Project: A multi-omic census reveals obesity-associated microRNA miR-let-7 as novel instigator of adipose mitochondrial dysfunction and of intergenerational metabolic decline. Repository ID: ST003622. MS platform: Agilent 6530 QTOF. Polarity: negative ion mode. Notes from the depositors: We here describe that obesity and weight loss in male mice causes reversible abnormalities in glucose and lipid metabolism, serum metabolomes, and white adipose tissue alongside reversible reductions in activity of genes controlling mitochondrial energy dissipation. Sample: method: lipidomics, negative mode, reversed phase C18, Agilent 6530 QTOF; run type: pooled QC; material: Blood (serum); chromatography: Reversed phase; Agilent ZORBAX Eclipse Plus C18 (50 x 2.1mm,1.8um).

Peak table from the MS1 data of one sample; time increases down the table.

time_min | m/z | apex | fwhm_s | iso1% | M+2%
6.07 | 582.546 | 2.2e3 | 8 | - | -
6.07 | 1028.611 | 1.9e3 | 9 | 58 | 35
6.07 | 826.633 | 1.4e3 | 8 | 61 | -
6.08 | 1110.614 | 1.6e3 | 8 | 73 | -
6.08 | 826.640 | 1.4e3 | 3 | - | -
6.08 | 1198.629 | 1.3e3 | 7 | 72 | -
6.08 | 319.233 | 1.3e3 | 10 | - | -
6.09 | 1116.631 | 2.4e3 | 8 | 58 | -
6.09 | 796.586 | 2.0e3 | 8 | 53 | -
6.09 | 762.541 | 1.3e3 | 16 | - | -
6.09 | 562.459 | 1.2e3 | 5 | - | -
6.09 | 773.564 | 1.2e3 | 3 | - | -
6.09 | 1193.618 | 1.1e3 | 6 | - | -
6.10 | 798.643 | 1.8e3 | 5 | 53 | -
6.10 | 288.021 | 1.7e3 | 5 | - | -
6.10 | 393.375 | 1.6e3 | 9 | 43 | -
6.10 | 840.631 | 1.3e3 | 4 | - | -
6.10 | 906.605 | 1.2e3 | 2 | - | -
6.10 | 238.998 | 1.1e3 | 4 | - | -
6.10 | 597.355 | 1.1e3 | 19 | - | -
6.10 | 225.006 | 2.2e3 | 4 | - | -
6.11 | 241.219 | 1.8e3 | 55 | - | -
6.11 | 610.540 | 1.3e3 | 8 | 54 | -
6.11 | 782.535 | 1.2e3 | 9 | 60 | -
6.11 | 770.593 | 1.1e3 | 6 | - | -
6.12 | 212.101 | 1.5e3 | 12 | - | -
6.12 | 941.632 | 1.1e3 | 11 | - | -
6.13 | 165.042 | 1.3e3 | 10 | - | -
6.13 | 159.978 | 1.2e3 | 10 | - | -
6.14 | 565.448 | 2.4e3 | 6 | 36 | -
6.14 | 314.082 | 1.1e3 | 8 | - | -
6.14 | 925.656 | 2.1e3 | 12 | - | -
6.14 | 940.627 | 1.7e3 | 9 | - | -
6.14 | 475.213 | 1.5e3 | 40 | - | -
6.14 | 321.006 | 1.1e3 | 13 | - | -
6.14 | 401.142 | 1.1e3 | 11 | - | -
6.15 | 702.543 | 2.4e3 | 10 | 55 | -
6.15 | 927.629 | 1.6e3 | 12 | - | -
6.15 | 466.311 | 1.5e3 | 28 | - | -
6.15 | 817.585 | 1.3e3 | 4 | - | -
6.16 | 313.082 | 3.2e3 | 8 | - | -
6.16 | 240.062 | 1.3e3 | 4 | - | -
6.17 | 269.094 | 2.2e3 | 37 | - | -
6.17 | 595.542 | 2.0e3 | 9 | - | -
6.17 | 793.560 | 1.9e3 | 8 | - | -
6.17 | 363.253 | 1.5e3 | 43 | - | -
6.17 | 221.009 | 1.3e3 | 7 | - | -
6.17 | 824.575 | 1.3e3 | 6 | - | -
6.18 | 283.036 | 2.2e3 | 35 | - | -
6.18 | 773.591 | 1.6e3 | 7 | - | -
6.19 | 1004.612 | 2.3e3 | 11 | 65 | -
6.19 | 876.618 | 2.3e3 | 8 | - | -
6.19 | 906.625 | 2.2e3 | 11 | 65 | -
6.19 | 1086.615 | 1.9e3 | 9 | 63 | 31
6.19 | 816.582 | 1.8e3 | 3 | - | -
6.19 | 195.087 | 1.5e3 | 13 | - | -
6.19 | 456.998 | 1.4e3 | 29 | - | -
6.19 | 901.603 | 1.3e3 | 6 | - | -
6.19 | 1174.632 | 1.3e3 | 13 | - | -
6.19 | 212.102 | 1.1e3 | 10 | - | -
6.20 | 822.585 | 2.2e3 | 10 | 45 | -
6.20 | 155.003 | 2.2e3 | 35 | - | -
6.20 | 828.640 | 1.2e3 | 5 | 57 | -
6.21 | 1092.631 | 3.0e3 | 12 | 62 | -
6.21 | 772.587 | 2.8e3 | 9 | - | -
6.21 | 877.624 | 1.2e3 | 9 | - | -
6.22 | 769.562 | 2.3e3 | 8 | - | -
6.22 | 900.599 | 1.7e3 | 9 | - | -
6.22 | 203.033 | 1.6e3 | 24 | - | -
6.22 | 850.608 | 1.3e3 | 6 | - | -
6.22 | 105.020 | 1.2e3 | 27 | - | -
6.23 | 1168.615 | 1.6e3 | 12 | 61 | -
6.23 | 365.034 | 1.2e3 | 48 | - | -
6.23 | 828.649 | 1.1e3 | 7 | - | -
6.23 | 904.587 | 1.1e3 | 9 | 53 | -
6.23 | 382.014 | 1.1e3 | 21 | - | -
6.24 | 951.675 | 3.1e3 | 8 | - | -
6.24 | 288.015 | 1.8e3 | 5 | - | -
6.24 | 203.105 | 1.2e3 | 17 | - | -
6.24 | 253.033 | 1.8e3 | 2 | - | -
6.24 | 804.627 | 1.1e3 | 13 | - | -
6.25 | 830.628 | 2.1e3 | 10 | - | -
6.25 | 101.005 | 2.1e3 | 16 | - | -
6.25 | 151.002 | 1.7e3 | 71 | - | -
6.26 | 415.308 | 1.4e3 | 69 | - | -
6.26 | 1033.674 | 1.2e3 | 9 | - | -
6.27 | 306.029 | 3.1e3 | 24 | - | -
6.28 | 321.002 | 1.3e3 | 7 | - | -
6.28 | 983.012 | 1.3e3 | 47 | - | -
6.29 | 832.650 | 2.4e3 | 7 | - | -
6.29 | 203.031 | 1.5e3 | 17 | - | -
6.29 | 878.628 | 2.4e3 | 10 | 60 | -
6.29 | 836.622 | 1.2e3 | 7 | 66 | 51
6.30 | 463.378 | 1.4e3 | 20 | - | -
6.30 | 800.625 | 1.4e3 | 8 | 70 | -
6.31 | 382.379 | 2.3e3 | 18 | - | -
6.32 | 786.645 | 1.6e3 | 8 | - | -
6.32 | 793.599 | 1.1e3 | 3 | - | -
6.32 | 417.037 | 1.1e3 | 15 | - | -
6.32 | 482.156 | 1.1e3 | 6 | - | -
6.33 | 277.187 | 2.5e3 | 83 | - | -
6.33 | 253.035 | 1.4e3 | 4 | - | -
6.33 | 563.447 | 1.1e3 | 12 | - | -
6.33 | 1191.761 | 1.1e3 | 7 | 70 | -
6.34 | 225.013 | 1.8e3 | 8 | - | -
6.34 | 793.583 | 1.4e3 | 9 | - | -
6.34 | 247.171 | 1.3e3 | 5 | - | -
6.34 | 195.089 | 1.6e3 | 7 | - | -
6.35 | 978.648 | 1.4e3 | 6 | - | -
6.35 | 221.009 | 1.2e3 | 9 | - | -
6.36 | 1085.721 | 2.4e3 | 6 | 83 | 48
6.36 | 1020.556 | 2.2e3 | 7 | 66 | -
6.36 | 808.549 | 2.0e3 | 7 | 53 | -
6.36 | 319.233 | 1.7e3 | 37 | - | -
6.36 | 875.650 | 1.2e3 | 10 | - | -
6.37 | 311.168 | 1.5e3 | 6 | - | -
6.37 | 822.626 | 1.3e3 | 7 | 48 | -
6.37 | 219.010 | 1.2e3 | 11 | - | -
6.38 | 481.427 | 2.0e3 | 15 | 37 | -
6.38 | 939.669 | 1.6e3 | 10 | - | -
6.38 | 171.097 | 1.5e3 | 7 | - | -
6.38 | 1102.558 | 1.3e3 | 6 | - | -
6.38 | 464.017 | 1.1e3 | 47 | - | -
6.39 | 938.555 | 3.0e3 | 7 | 58 | -
6.39 | 886.548 | 1.3e3 | 6 | - | -
6.39 | 311.172 | 1.2e3 | 5 | - | -
6.39 | 792.851 | 1.1e3 | 2 | - | -
6.39 | 1115.675 | 1.1e3 | 14 | - | -
6.39 | 826.636 | 1.9e3 | 8 | 66 | -
6.40 | 900.667 | 1.8e3 | 17 | 54 | 49
6.40 | 915.576 | 1.6e3 | 6 | - | -
6.40 | 335.040 | 1.4e3 | 3 | - | -
6.40 | 863.631 | 1.2e3 | 6 | - | -
6.40 | 812.653 | 1.2e3 | 6 | - | -
6.41 | 291.201 | 2.9e3 | 48 | - | -
6.41 | 914.557 | 2.6e3 | 6 | - | -
6.42 | 337.235 | 1.7e3 | 23 | - | -
6.42 | 253.035 | 1.6e3 | 24 | - | -
6.42 | 531.445 | 1.3e3 | 6 | - | -
6.43 | 996.555 | 2.2e3 | 7 | 54 | -
6.43 | 353.209 | 1.7e3 | 38 | - | -
6.43 | 810.564 | 2.8e3 | 8 | 51 | -
6.43 | 892.593 | 1.4e3 | 8 | - | -
6.43 | 449.003 | 1.1e3 | 13 | - | -
6.44 | 940.583 | 2.8e3 | 4 | 70 | -
6.44 | 307.029 | 1.1e3 | 9 | - | -
6.44 | 155.028 | 1.1e3 | 6 | - | -
6.45 | 545.457 | 2.6e3 | 7 | 34 | -
6.45 | 225.010 | 1.5e3 | 4 | - | -
6.45 | 652.587 | 1.2e3 | 15 | - | -
6.45 | 875.638 | 1.2e3 | 6 | - | -
6.45 | 383.176 | 1.1e3 | 24 | - | -
6.46 | 1022.572 | 2.8e3 | 7 | 53 | -
6.46 | 600.513 | 1.7e3 | 6 | 39 | -
6.46 | 852.631 | 1.6e3 | 6 | - | -
6.46 | 401.138 | 1.3e3 | 33 | - | -
6.47 | 309.180 | 2.1e3 | 25 | - | -
6.47 | 101.007 | 1.7e3 | 3 | - | -
6.47 | 1118.661 | 1.4e3 | 13 | - | -
6.47 | 1104.577 | 1.3e3 | 4 | - | -
6.48 | 374.996 | 1.8e3 | 25 | - | -
6.48 | 1036.643 | 1.8e3 | 14 | 65 | -
6.48 | 836.567 | 1.4e3 | 7 | - | -
6.48 | 423.147 | 1.3e3 | 15 | - | -
6.48 | 311.169 | 1.2e3 | 12 | - | -
6.48 | 667.598 | 2.0e3 | 8 | - | -
6.48 | 800.564 | 1.6e3 | 8 | 71 | -
6.48 | 358.999 | 1.5e3 | 17 | - | -
6.48 | 656.884 | 1.3e3 | 9 | - | -
6.49 | 113.074 | 2.6e3 | 45 | - | -
6.49 | 916.570 | 2.2e3 | 7 | 57 | -
6.49 | 998.566 | 2.1e3 | 8 | 54 | -
6.49 | 179.059 | 1.8e3 | 50 | - | -
6.49 | 430.159 | 1.3e3 | 32 | - | -
6.50 | 520.912 | 1.6e3 | 15 | - | -
6.51 | 101.004 | 1.9e3 | 26 | - | -
6.51 | 770.571 | 1.2e3 | 8 | - | -
6.52 | 202.038 | 1.3e3 | 4 | - | -
6.52 | 755.586 | 1.2e3 | 8 | - | -
6.53 | 233.033 | 1.5e3 | 13 | - | -
6.53 | 924.672 | 3.0e3 | 8 | 49 | -
6.53 | 335.037 | 1.7e3 | 51 | - | -
6.53 | 311.175 | 1.4e3 | 3 | - | -
6.53 | 138.023 | 1.3e3 | 40 | - | -
6.54 | 860.634 | 2.8e3 | 6 | 55 | 65
6.54 | 878.649 | 2.1e3 | 7 | 55 | 63
6.54 | 388.032 | 1.9e3 | 35 | - | -
6.54 | 219.006 | 1.4e3 | 9 | - | -
6.54 | 563.467 | 1.3e3 | 6 | - | -
6.54 | 300.015 | 1.3e3 | 2 | - | -
6.54 | 321.005 | 1.2e3 | 19 | - | -
6.55 | 400.148 | 3.0e3 | 63 | - | -
6.55 | 978.641 | 2.0e3 | 7 | 72 | -
6.55 | 703.004 | 1.1e3 | 23 | - | -
6.56 | 340.128 | 1.9e3 | 60 | - | -
6.56 | 746.551 | 1.2e3 | 9 | 51 | -
6.57 | 269.247 | 1.6e3 | 43 | - | -
6.57 | 221.004 | 1.3e3 | 6 | - | -
6.57 | 475.212 | 1.2e3 | 32 | - | -
6.58 | 802.573 | 1.3e3 | 11 | 65 | -
